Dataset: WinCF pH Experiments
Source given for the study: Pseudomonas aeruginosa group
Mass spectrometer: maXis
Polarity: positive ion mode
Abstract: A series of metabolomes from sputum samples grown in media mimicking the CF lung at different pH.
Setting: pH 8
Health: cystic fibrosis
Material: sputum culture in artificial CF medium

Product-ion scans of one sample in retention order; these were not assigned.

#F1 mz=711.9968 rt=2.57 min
286.1365 (999), 287.1418 (200), 116.0724 (182), 380.8861 (161), 597.9097 (155), 709.8068 (151), 350.8221 (131), 625.3339 (131), 476.5380 (125), 158.0424 (121)

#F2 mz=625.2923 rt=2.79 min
622.0302 (999), 623.0318 (367), 166.0940 (115), 537.2406 (101), 357.1705 (95), 187.1125 (92), 187.0708 (86), 305.0467 (82), 278.1191 (81), 533.2443 (81)

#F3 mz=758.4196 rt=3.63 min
187.1079 (999), 300.2836 (211), 173.0986 (178), 288.1598 (161), 140.1128 (152), 615.8674 (152), 132.1038 (147), 244.1278 (129), 669.7391 (129), 613.3733 (126)

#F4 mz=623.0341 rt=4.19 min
623.0345 (999), 540.0061 (586), 477.9905 (252), 478.9758 (213), 541.0016 (206), 558.0156 (156), 331.1901 (143), 247.1058 (141), 213.1193 (133), 258.1504 (133)

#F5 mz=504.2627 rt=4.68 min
504.2633 (999), 502.4564 (160), 478.3052 (136), 412.2904 (127), 217.9162 (121), 308.9943 (121), 140.1384 (111), 337.6635 (111), 149.0237 (109), 331.1678 (109)

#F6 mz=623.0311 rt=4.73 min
623.0330 (999), 540.0033 (749), 558.0225 (506), 103.1135 (265), 585.0884 (265), 616.8908 (226), 413.9728 (208), 248.0999 (199), 413.3564 (196), 310.9926 (184)

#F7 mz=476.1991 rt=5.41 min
337.2036 (999), 355.2126 (465), 319.1938 (399), 335.1672 (325), 354.1737 (204), 337.0981 (202), 359.2569 (195), 277.8473 (192), 212.9510 (178), 338.2707 (154)

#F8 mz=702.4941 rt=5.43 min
288.2904 (999), 184.0739 (327), 289.2927 (188), 290.2971 (63), 185.0772 (42)

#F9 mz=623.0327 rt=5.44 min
623.0335 (999), 540.0095 (402), 335.2126 (310), 522.8436 (241), 494.2829 (209), 507.0968 (203), 205.1626 (194), 621.0023 (191), 477.8365 (188), 155.1050 (185)

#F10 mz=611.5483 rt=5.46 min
288.2892 (999), 288.3294 (242), 289.2960 (168), 480.1413 (150), 359.1733 (132), 310.2755 (123), 339.1955 (109), 327.1898 (105), 362.2387 (105), 324.2910 (102)

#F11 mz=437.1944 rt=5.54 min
437.1971 (999), 356.2190 (209), 233.0869 (186), 303.1200 (170), 276.9479 (167), 286.0276 (167), 227.0265 (163), 157.0220 (160), 147.0625 (158), 132.9847 (156)

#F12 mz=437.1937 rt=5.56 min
437.1923 (999), 303.1153 (330), 96.9259 (163), 131.0889 (154), 117.0936 (139), 219.0183 (135), 220.0904 (132), 244.1244 (126), 199.1457 (124), 203.0582 (119)

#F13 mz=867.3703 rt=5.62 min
453.1674 (999), 454.1694 (259), 455.1642 (172)

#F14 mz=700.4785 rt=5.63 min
184.0737 (999), 286.2750 (519), 268.2633 (252), 287.2758 (199), 437.1868 (110), 119.0878 (106), 268.3083 (103), 285.3188 (99), 195.1462 (80), 287.3129 (75)

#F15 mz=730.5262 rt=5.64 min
316.3216 (999), 317.3239 (208), 184.0740 (159), 437.1969 (107), 318.3016 (60), 281.2366 (57), 319.2955 (55), 296.3018 (52), 316.3753 (50), 126.0515 (46)

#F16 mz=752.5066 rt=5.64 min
437.1912 (999), 438.1936 (363), 104.1008 (112), 455.1920 (91), 439.1881 (88), 131.1183 (86), 371.1609 (86), 438.1471 (80), 187.1438 (78), 437.0578 (78)

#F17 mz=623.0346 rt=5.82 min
623.0276 (999), 540.0109 (532), 477.9950 (225), 264.2733 (199), 316.3315 (199), 333.9411 (185), 284.9023 (179), 149.1379 (177), 296.8691 (177), 558.0228 (177)

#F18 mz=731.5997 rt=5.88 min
184.0746 (999), 316.3164 (456), 437.1917 (164), 338.7161 (140), 346.4015 (126), 617.4299 (124), 104.9768 (121), 380.9166 (117), 446.0212 (117), 131.0773 (113)

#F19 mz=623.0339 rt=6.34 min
623.0287 (999), 540.0032 (540), 311.1651 (440), 104.1072 (431), 477.9871 (292), 323.1724 (288), 303.2323 (280), 558.0015 (272), 436.8552 (260), 453.4074 (260)

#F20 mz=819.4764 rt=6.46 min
184.0740 (999), 421.2325 (366), 185.0774 (209), 124.9984 (152), 419.2827 (103), 177.1123 (88), 186.0856 (83), 313.3695 (80), 82.0789 (75), 129.1051 (74)

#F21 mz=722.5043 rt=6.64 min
184.0739 (999), 133.0858 (492), 291.2344 (334), 221.1426 (277), 577.5181 (266), 178.1217 (263), 666.5094 (254), 542.4768 (236), 175.0940 (222), 121.0629 (212)

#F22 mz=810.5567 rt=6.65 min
184.0732 (999), 133.0863 (390), 177.1135 (354), 291.2299 (170), 185.0761 (155), 219.1225 (132), 292.2285 (130), 297.1808 (129), 104.1102 (107), 207.9991 (103)

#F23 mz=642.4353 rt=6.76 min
364.2817 (999), 301.1407 (561), 302.1405 (334), 640.4064 (178), 365.2828 (173), 366.2940 (164), 297.1778 (141), 158.1276 (124), 348.2992 (124), 639.4186 (120)

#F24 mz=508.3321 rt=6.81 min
508.3276 (999), 368.3227 (275), 462.2575 (241), 287.1410 (191), 362.7573 (174), 243.1065 (169), 173.0145 (157), 408.3404 (150), 229.0979 (147), 289.3142 (147)

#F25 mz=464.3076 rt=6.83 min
464.3061 (999), 337.1605 (351), 111.0426 (220), 251.8654 (152), 314.0503 (141), 352.3504 (141), 209.0789 (139), 257.1357 (137), 296.7117 (133), 338.6947 (133)

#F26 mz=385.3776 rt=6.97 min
324.3267 (999), 325.3263 (292), 328.8025 (114), 366.3667 (102), 267.2444 (96), 107.0850 (93), 282.2742 (92), 136.9308 (86), 166.1628 (86), 324.3827 (86)

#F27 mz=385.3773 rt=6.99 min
324.3252 (999), 325.3271 (217), 326.3322 (143), 327.2398 (72), 324.3633 (67), 180.9523 (65), 122.1059 (64), 249.1779 (64), 306.1389 (64), 184.0760 (61)

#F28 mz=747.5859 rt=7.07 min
184.0730 (999), 603.5362 (155), 606.5521 (112), 133.0886 (98), 185.0775 (98), 265.2499 (90), 605.5471 (80), 247.2428 (79), 426.3326 (77), 143.1214 (71)

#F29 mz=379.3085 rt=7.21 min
379.3115 (999), 182.0852 (241), 184.0744 (174), 165.1317 (146), 361.2820 (144), 219.0207 (133), 271.0303 (131), 122.0840 (125), 175.1060 (121), 164.9275 (117)

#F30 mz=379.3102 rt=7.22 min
379.3123 (999), 142.9477 (124), 105.0684 (121), 208.1998 (119), 184.0726 (107), 292.2494 (106), 258.0411 (97), 222.1797 (96), 230.1610 (90), 285.2173 (90)

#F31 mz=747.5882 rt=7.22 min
184.0726 (999), 606.5567 (140), 185.0775 (136), 308.2993 (116), 605.5490 (100), 186.0747 (84), 124.9981 (82), 204.0845 (73), 161.9315 (65), 226.9516 (64)

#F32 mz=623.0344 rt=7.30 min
271.2257 (999), 623.0322 (880), 519.3818 (334), 317.1687 (311), 439.4142 (311), 353.2953 (303), 481.3923 (287), 272.2279 (275), 214.8728 (263), 279.1246 (263)

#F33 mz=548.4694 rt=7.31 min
270.2780 (999), 219.1748 (880), 548.4700 (827), 271.2818 (511), 270.3109 (195), 288.2926 (166), 140.1536 (150), 270.3205 (141), 305.2132 (140), 90.0619 (134)

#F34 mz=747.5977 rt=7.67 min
184.0735 (999), 603.5327 (109), 605.5561 (105), 606.5523 (92), 186.0728 (63), 185.0752 (56), 604.5366 (55), 361.2633 (52), 308.2888 (41), 264.2715 (40)

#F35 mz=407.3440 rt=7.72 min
407.3418 (999), 184.0731 (500), 264.2693 (474), 405.2980 (218), 195.1187 (197), 265.2683 (192), 405.2622 (188), 138.9060 (169), 405.3521 (169), 149.0289 (164)

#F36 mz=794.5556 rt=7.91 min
184.0732 (999), 606.5510 (549), 495.4039 (395), 605.5444 (304), 185.0751 (214), 607.5638 (208), 553.2688 (185), 636.3922 (169), 95.0873 (162), 618.5132 (160)

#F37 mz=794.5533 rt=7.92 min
184.0728 (999), 185.0765 (288), 607.5519 (273), 635.5329 (207), 535.4394 (205), 186.0774 (203), 495.4039 (188), 617.5092 (185), 605.5546 (163), 606.5582 (161)

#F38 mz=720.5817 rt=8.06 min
184.0730 (999), 577.5195 (214), 578.5251 (102), 185.0767 (74), 579.5228 (41)

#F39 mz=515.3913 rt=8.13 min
515.3901 (999), 288.3410 (154), 340.3275 (154), 184.0647 (133), 140.1453 (129), 208.7652 (125), 471.3917 (116), 359.0374 (112), 135.1155 (110), 215.0849 (110)

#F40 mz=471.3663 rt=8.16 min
471.3664 (999), 112.1121 (115), 109.0603 (100), 125.0936 (79), 408.3759 (75), 184.0719 (71), 248.1779 (71), 275.2053 (71), 131.0908 (70), 157.1038 (70)

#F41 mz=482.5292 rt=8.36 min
482.5272 (999), 254.2839 (578), 241.2152 (208), 270.2826 (145), 258.2849 (143), 367.7607 (132), 464.5150 (123), 271.2827 (117), 189.1233 (98), 333.8320 (90)

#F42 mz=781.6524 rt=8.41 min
184.0734 (999), 423.3426 (491), 424.3508 (142), 146.9818 (62), 425.3517 (56), 599.5015 (45), 385.2356 (41)

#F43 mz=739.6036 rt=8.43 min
381.2985 (999), 184.0733 (805), 185.0777 (299), 382.3001 (228), 599.4812 (107), 684.4943 (103), 379.2389 (102), 186.0736 (101), 600.5312 (98), 385.2374 (94)

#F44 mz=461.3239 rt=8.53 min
461.3221 (999), 174.0333 (193), 419.2950 (190), 319.2712 (178), 444.3528 (175), 142.9480 (170), 459.3385 (161), 346.1667 (155), 418.3552 (140), 102.0627 (137)

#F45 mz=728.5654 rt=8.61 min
184.0741 (999), 337.2683 (215), 589.5528 (209), 146.9809 (182), 142.1153 (115), 137.1337 (113), 392.2770 (113), 544.4854 (113), 591.6017 (113), 340.2881 (111)

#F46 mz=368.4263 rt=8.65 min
368.4243 (999), 308.3312 (131), 322.3793 (115), 166.1580 (109), 324.3363 (106), 214.1971 (101), 264.2637 (98), 198.1064 (93), 224.1460 (91), 101.0651 (88)

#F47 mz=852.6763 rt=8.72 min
184.0732 (999), 454.4831 (135), 186.0764 (116), 654.3269 (111), 208.0047 (108), 273.1056 (104), 577.5143 (101), 796.5447 (101), 455.5077 (98), 382.1820 (90)

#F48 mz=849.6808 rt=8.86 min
184.0725 (999), 185.0716 (144), 790.5975 (134), 523.5940 (133), 661.6097 (131), 522.5925 (129), 792.5828 (118), 508.5867 (116), 787.6044 (116), 522.6710 (105)

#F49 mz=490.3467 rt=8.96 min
361.1927 (999), 417.2554 (707), 362.2000 (367), 305.1270 (247), 344.1674 (131), 95.0893 (108), 287.9267 (103), 474.4013 (101), 417.1404 (96), 184.0746 (91)

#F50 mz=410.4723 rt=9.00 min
410.4746 (999), 109.1005 (238), 184.0723 (171), 408.2369 (156), 255.1635 (154), 149.1357 (145), 214.2648 (143), 353.3578 (141), 185.0764 (137), 215.1759 (133)

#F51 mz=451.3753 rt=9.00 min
436.4890 (999), 226.2516 (768), 254.2816 (589), 198.2195 (393), 198.2493 (358), 432.3303 (327), 263.2019 (323), 375.1205 (323), 230.2446 (319), 242.2888 (301)

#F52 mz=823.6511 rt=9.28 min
184.0737 (999), 185.0782 (240), 762.5685 (135), 186.0823 (99), 523.6011 (84), 164.0134 (82), 482.5242 (82), 819.8094 (82), 341.3074 (72), 104.1089 (71)

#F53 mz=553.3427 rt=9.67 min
497.2807 (999), 550.6304 (912), 551.6336 (680), 498.2849 (426), 441.2155 (203), 497.3598 (143), 442.2251 (105), 270.2766 (87), 510.5621 (85), 327.1260 (71)

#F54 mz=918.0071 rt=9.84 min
438.5019 (999), 439.5058 (401), 522.5981 (152), 440.5089 (148), 523.5933 (121), 184.0719 (78), 302.9443 (72), 443.4026 (51), 438.2471 (47), 116.0825 (47)

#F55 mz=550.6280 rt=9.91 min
550.6260 (999), 254.2855 (152), 282.3253 (113), 492.5434 (107), 205.1279 (74), 99.0645 (67), 226.2545 (64), 193.1599 (62), 196.1133 (62), 413.3722 (62)

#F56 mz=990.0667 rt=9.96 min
510.5624 (999), 511.5649 (444), 132.1024 (185), 522.5912 (120), 508.5844 (117), 508.5521 (95), 512.5736 (87), 509.3993 (84), 506.5295 (76), 648.6228 (71)

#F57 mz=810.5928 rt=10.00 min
184.0724 (999), 146.9801 (142), 751.5196 (109), 808.5760 (100), 810.6032 (100), 522.5925 (88), 185.0766 (85), 749.4991 (83), 207.9972 (74), 711.6339 (72)

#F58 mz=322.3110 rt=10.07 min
322.3107 (999), 275.2126 (107), 123.1164 (105), 145.1046 (99), 219.2124 (96), 287.0166 (85), 240.1220 (84), 320.3303 (84), 97.0531 (82), 149.1015 (82)

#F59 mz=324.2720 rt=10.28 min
324.2715 (999), 133.1061 (68), 100.0217 (63), 107.0851 (62), 306.2055 (62), 150.1056 (61), 99.0155 (59), 116.0505 (58), 158.0623 (58), 109.1021 (57)

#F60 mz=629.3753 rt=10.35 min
629.3745 (999), 317.2098 (43), 373.2390 (35), 627.5355 (29), 496.2614 (25), 245.1603 (24), 464.5612 (23), 378.3736 (23), 355.2727 (23), 439.2107 (22)

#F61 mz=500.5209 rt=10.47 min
500.5235 (999), 231.0966 (143), 497.3763 (129), 273.1792 (125), 258.2818 (121), 460.2482 (120), 198.2244 (118), 207.2124 (118), 256.2922 (116), 498.4752 (114)

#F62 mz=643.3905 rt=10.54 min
643.3898 (999), 576.4808 (442), 640.6682 (164), 111.0969 (154), 354.3762 (145), 133.0881 (139), 459.2975 (125), 567.3456 (122), 111.0564 (116), 283.2564 (112)

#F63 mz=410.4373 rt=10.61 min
410.4357 (999), 186.1869 (298), 312.3294 (169), 170.1924 (122), 102.0970 (120), 115.0743 (118), 280.3016 (115), 149.1382 (113), 243.2436 (109), 408.3439 (109)

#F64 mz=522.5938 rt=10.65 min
522.5937 (999), 250.2529 (217), 264.2676 (114), 238.2513 (95), 251.2513 (73), 466.5278 (73), 505.5018 (71), 270.3068 (59), 122.0682 (58), 483.5911 (57)

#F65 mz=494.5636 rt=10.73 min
494.5574 (999), 492.5460 (208), 254.2820 (190), 242.2571 (167), 476.5818 (157), 422.4310 (150), 422.3952 (139), 478.4550 (133), 392.3889 (124), 327.2408 (117)

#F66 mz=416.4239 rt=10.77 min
416.4238 (999), 270.2844 (79), 189.0163 (78), 279.1765 (73), 253.2545 (72), 414.3990 (72), 311.2164 (67), 414.3181 (66), 119.0848 (63), 371.2291 (61)

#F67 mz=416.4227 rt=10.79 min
416.4248 (999), 109.1086 (118), 333.3372 (106), 119.0847 (98), 271.2720 (95), 215.1428 (92), 174.1375 (89), 329.1587 (88), 132.1008 (85), 414.4160 (83)

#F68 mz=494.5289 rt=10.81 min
494.5337 (999), 492.5481 (140), 270.2753 (111), 198.2209 (90), 254.2856 (82), 270.3159 (69), 268.2954 (62), 478.5294 (59), 240.2670 (57), 256.2914 (56)

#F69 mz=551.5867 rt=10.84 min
270.2790 (999), 311.2938 (864), 282.3159 (545), 492.5504 (438), 254.2900 (415), 284.2989 (355), 283.2620 (314), 312.2982 (242), 298.3102 (238), 311.3464 (164)

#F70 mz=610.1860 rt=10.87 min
355.0684 (999), 239.0972 (598), 357.0657 (468), 285.0038 (357), 287.0087 (350), 299.0654 (327), 356.0716 (281), 281.0524 (253), 286.0109 (211), 149.0456 (209)

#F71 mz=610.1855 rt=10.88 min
355.0703 (999), 239.0947 (769), 299.0619 (445), 356.0744 (341), 415.0367 (281), 357.0725 (205), 285.0082 (195), 167.0551 (189), 281.0496 (169), 240.0973 (161)

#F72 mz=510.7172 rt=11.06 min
510.7172 (999), 492.6985 (120), 140.1872 (100), 479.1344 (67), 146.1756 (62), 123.1527 (58), 493.7132 (58), 124.1492 (55), 247.1309 (52), 494.7119 (52)

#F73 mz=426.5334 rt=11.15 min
198.2487 (999), 258.3221 (658), 199.2567 (459), 313.3769 (436), 299.3520 (336), 311.3462 (298), 112.1509 (294), 280.3382 (289), 145.1700 (275), 424.0869 (270)

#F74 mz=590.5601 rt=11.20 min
590.5593 (999), 588.4884 (223), 335.1967 (160), 353.2624 (160), 243.2847 (148), 133.0800 (138), 297.3191 (136), 308.2974 (136), 511.5654 (134), 124.0990 (131)

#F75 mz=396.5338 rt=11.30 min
130.1604 (999), 394.4547 (652), 111.1476 (635), 253.1694 (576), 394.3738 (559), 195.1992 (550), 97.1276 (533), 349.3376 (533), 123.1516 (525), 128.0913 (517)

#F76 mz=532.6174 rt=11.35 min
532.6198 (999), 268.3354 (269), 494.5998 (255), 529.6142 (212), 530.5674 (185), 485.4678 (173), 530.6234 (169), 135.0236 (164), 149.0712 (157), 486.6511 (155)

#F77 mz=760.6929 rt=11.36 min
184.0982 (999), 760.6989 (170), 517.6075 (167), 185.1011 (117), 148.0294 (109), 283.3050 (97), 475.3680 (94), 518.6033 (93), 206.9259 (92), 402.3898 (92)

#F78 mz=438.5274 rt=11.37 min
438.5281 (999), 186.2119 (116), 242.2827 (91), 214.2450 (89), 234.9864 (67), 299.7669 (67), 137.1570 (65), 436.5244 (65), 153.1569 (63), 374.3138 (63)

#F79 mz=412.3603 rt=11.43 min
412.3631 (999), 410.4440 (160), 228.2273 (111), 170.1460 (103), 160.0735 (100), 286.3143 (97), 177.1684 (90), 124.0848 (87), 163.0701 (84), 270.1816 (84)

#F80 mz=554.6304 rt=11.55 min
264.3085 (999), 265.3125 (343), 282.3250 (191), 252.3066 (133), 552.6923 (109), 278.3249 (106), 283.3233 (83), 254.3218 (78), 270.3194 (51), 266.3155 (50)

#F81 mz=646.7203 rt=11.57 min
264.3034 (999), 646.7264 (545), 643.5990 (219), 292.3439 (217), 644.6934 (208), 278.2568 (206), 123.1379 (193), 632.7184 (193), 262.2842 (188), 522.6838 (168)

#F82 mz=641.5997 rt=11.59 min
641.5974 (999), 253.3023 (183), 264.3085 (173), 574.6002 (144), 470.6842 (142), 319.2397 (129), 183.1229 (127), 575.6525 (127), 341.3505 (125), 282.3445 (120)

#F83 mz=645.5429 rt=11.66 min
645.5347 (999), 264.2694 (329), 365.2186 (301), 142.1054 (257), 293.1747 (246), 307.1940 (246), 405.3775 (243), 73.0257 (236), 324.1624 (229), 156.1140 (222)

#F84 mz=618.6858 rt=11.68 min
618.6902 (999), 264.3075 (212), 615.5906 (191), 616.6100 (173), 616.6772 (172), 252.3122 (141), 557.7007 (101), 277.2453 (98), 598.6489 (98), 284.3069 (96)

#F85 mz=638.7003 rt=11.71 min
264.3092 (999), 511.6536 (286), 252.3080 (282), 265.3116 (181), 636.6865 (177), 151.9499 (153), 133.1209 (151), 283.3370 (151), 328.9191 (149), 250.2898 (139)

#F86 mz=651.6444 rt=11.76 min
264.2654 (999), 282.2772 (296), 282.3125 (244), 265.2681 (133), 494.5655 (133), 252.2670 (113), 283.2804 (108), 649.5855 (103), 634.6466 (99), 253.2706 (97)

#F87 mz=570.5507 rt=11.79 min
311.2943 (999), 283.2601 (178), 567.6308 (154), 522.5316 (150), 284.2644 (118), 567.5668 (106), 312.2977 (100), 568.5770 (99), 388.3596 (88), 292.1653 (87)

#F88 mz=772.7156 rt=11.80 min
494.5676 (999), 496.5695 (244), 495.5669 (200), 264.2619 (132), 574.5607 (121), 627.5474 (114), 575.5668 (107), 184.0744 (98), 329.3299 (92), 267.0925 (90)

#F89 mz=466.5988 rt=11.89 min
154.1227 (999), 147.8648 (984), 151.0997 (969), 227.1594 (954), 450.5439 (924), 244.2977 (848), 285.3343 (848), 125.1489 (818), 179.1929 (818), 296.3655 (803)

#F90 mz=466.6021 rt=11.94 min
258.3165 (999), 233.2476 (761), 452.5493 (638), 240.1163 (599), 244.2928 (580), 297.2301 (571), 127.1276 (561), 107.1025 (533), 193.0333 (533), 226.2844 (523)

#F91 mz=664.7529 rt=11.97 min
264.3088 (999), 265.3076 (365), 662.7167 (288), 311.3405 (268), 283.3222 (222), 282.3176 (211), 630.7020 (171), 452.5470 (163), 250.2978 (161), 214.1955 (151)

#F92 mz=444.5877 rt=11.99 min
442.5352 (999), 374.3657 (205), 373.1819 (202), 369.3092 (199), 401.4622 (168), 207.1505 (162), 377.4454 (159), 421.5107 (157), 426.3654 (157), 123.1310 (148)

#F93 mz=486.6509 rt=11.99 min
185.1030 (999), 139.1558 (915), 92.9795 (830), 298.8962 (734), 385.3697 (734), 353.2206 (722), 291.3180 (698), 298.2538 (662), 484.6691 (662), 124.1213 (638)

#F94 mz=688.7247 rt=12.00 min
688.7239 (999), 686.7465 (334), 397.3370 (158), 323.3484 (153), 184.0949 (145), 325.3210 (145), 120.8730 (136), 127.1327 (128), 147.1492 (128), 489.5716 (126)

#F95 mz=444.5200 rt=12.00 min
444.5227 (999), 442.4734 (412), 302.2148 (135), 442.9233 (116), 230.1773 (111), 147.0215 (103), 175.1411 (103), 207.1938 (103), 95.1033 (100), 175.0543 (100)

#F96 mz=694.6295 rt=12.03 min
694.6298 (999), 494.5642 (294), 309.2789 (252), 292.3000 (169), 139.1120 (118), 220.2082 (116), 368.3557 (116), 280.2976 (114), 311.2991 (111), 231.1032 (109)

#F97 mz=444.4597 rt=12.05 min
444.4605 (999), 385.2618 (110), 208.1157 (98), 91.0574 (94), 401.3115 (94), 137.1274 (85), 379.9352 (78), 136.0727 (76), 165.0950 (74), 287.0828 (74)

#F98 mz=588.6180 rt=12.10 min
588.6180 (999), 586.6076 (92), 266.1897 (58), 251.0667 (53), 545.5010 (51), 206.1133 (50), 325.3639 (50), 349.3000 (49), 544.6888 (45), 478.0799 (44)

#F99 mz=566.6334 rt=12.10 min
264.3076 (999), 282.3210 (194), 265.3126 (185), 252.3069 (118), 564.6866 (72), 310.3589 (44)

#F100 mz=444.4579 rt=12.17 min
444.4570 (999), 152.0828 (174), 157.1246 (165), 214.2414 (136), 118.0639 (132), 352.3886 (125), 247.1001 (123), 343.2139 (123), 281.1312 (116), 363.3156 (116)

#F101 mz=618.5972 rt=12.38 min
618.5912 (999), 616.5762 (378), 265.2697 (238), 228.2500 (205), 121.0670 (199), 132.9843 (199), 317.1605 (199), 139.1118 (193), 151.0859 (193), 125.0891 (190)

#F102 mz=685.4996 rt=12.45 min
617.5186 (999), 682.6112 (414), 618.5252 (397), 619.5218 (267), 111.0942 (223), 594.5670 (206), 304.9069 (197), 664.3441 (197), 99.0987 (185), 288.2647 (182)

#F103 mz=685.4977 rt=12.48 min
617.5103 (999), 618.5168 (292), 619.5135 (233), 620.5027 (196), 166.1057 (180), 464.5429 (161), 161.1285 (147), 683.5395 (147), 401.3180 (145), 317.2180 (142)

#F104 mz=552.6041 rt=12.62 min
254.2822 (999), 282.3144 (892), 509.5442 (636), 508.5415 (582), 552.6116 (519), 268.3023 (378), 492.5474 (378), 550.6303 (355), 550.5439 (291), 532.5413 (256)

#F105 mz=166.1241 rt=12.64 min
124.1074 (999), 107.0777 (181), 125.1082 (144), 104.0646 (130), 123.1047 (86), 124.0574 (63), 155.0922 (62), 122.1010 (60), 127.0040 (57), 123.0829 (50)

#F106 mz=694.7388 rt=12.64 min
694.7316 (999), 293.2926 (137), 124.1438 (120), 166.1226 (118), 239.2765 (118), 608.7709 (114), 654.6654 (114), 188.1702 (111), 175.1771 (109), 311.3680 (106)

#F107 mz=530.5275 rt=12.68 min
530.5285 (999), 528.5468 (143), 193.0111 (111), 239.1433 (108), 235.1213 (94), 504.5926 (92), 442.1175 (91), 411.3908 (87), 109.0999 (82), 177.0115 (81)

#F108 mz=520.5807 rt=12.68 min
520.5812 (999), 264.2676 (493), 282.3129 (475), 254.2790 (458), 464.5128 (339), 181.1933 (317), 266.2735 (286), 286.3096 (277), 120.9841 (273), 282.2688 (273)

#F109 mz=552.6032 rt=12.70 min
508.5456 (999), 282.3127 (568), 509.5512 (568), 552.6023 (377), 550.6249 (372), 255.2953 (327), 520.5850 (273), 492.5512 (262), 296.3367 (253), 283.3166 (246)

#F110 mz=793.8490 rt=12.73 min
508.5466 (999), 509.5497 (497), 286.1792 (157), 288.1910 (157), 284.1696 (142), 510.5546 (135), 511.5536 (84), 539.3253 (79), 133.0926 (73), 392.1253 (73)

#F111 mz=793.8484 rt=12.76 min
508.5460 (999), 509.5489 (525), 288.1998 (232), 510.5580 (159), 286.1791 (131), 184.0721 (114), 639.6582 (108), 285.1617 (97), 110.0534 (92), 533.5349 (90)

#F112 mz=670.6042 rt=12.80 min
166.0952 (999), 670.6075 (393), 162.1022 (226), 165.1140 (217), 167.0995 (181), 165.1441 (172), 166.1385 (150), 176.0839 (150), 238.2550 (145), 538.6901 (145)

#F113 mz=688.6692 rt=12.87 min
686.6513 (999), 283.2700 (968), 618.5070 (848), 688.6681 (778), 384.3314 (689), 617.5002 (677), 311.2942 (443), 285.2833 (436), 619.5197 (430), 284.2871 (398)

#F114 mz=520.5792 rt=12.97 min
264.2698 (999), 520.5748 (845), 518.5295 (672), 517.3837 (598), 492.5389 (567), 240.2679 (549), 268.3044 (537), 464.5148 (481), 307.2003 (432), 506.5178 (426)

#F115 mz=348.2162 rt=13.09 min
230.1405 (999), 206.1414 (335), 148.0864 (217), 231.1400 (191), 265.1271 (117), 207.1387 (105), 248.1558 (91), 172.0851 (83), 189.1154 (82), 163.0721 (76)

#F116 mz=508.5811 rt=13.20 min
508.5814 (999), 283.3240 (116), 282.3129 (103), 157.0218 (83), 231.1152 (71), 184.0756 (70), 205.1111 (69), 257.3043 (68), 451.4194 (65), 324.8391 (61)

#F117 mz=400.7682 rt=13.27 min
184.0744 (999), 371.2646 (326), 294.1421 (257), 371.7747 (253), 362.7670 (240), 380.7677 (240), 314.2114 (200), 321.2025 (190), 185.0829 (171), 260.1366 (165)

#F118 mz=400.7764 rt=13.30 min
184.0739 (999), 264.2678 (429), 256.0002 (423), 371.2585 (286), 260.1353 (264), 370.2480 (246), 379.7379 (226), 254.0110 (201), 357.2384 (191), 274.0130 (189)
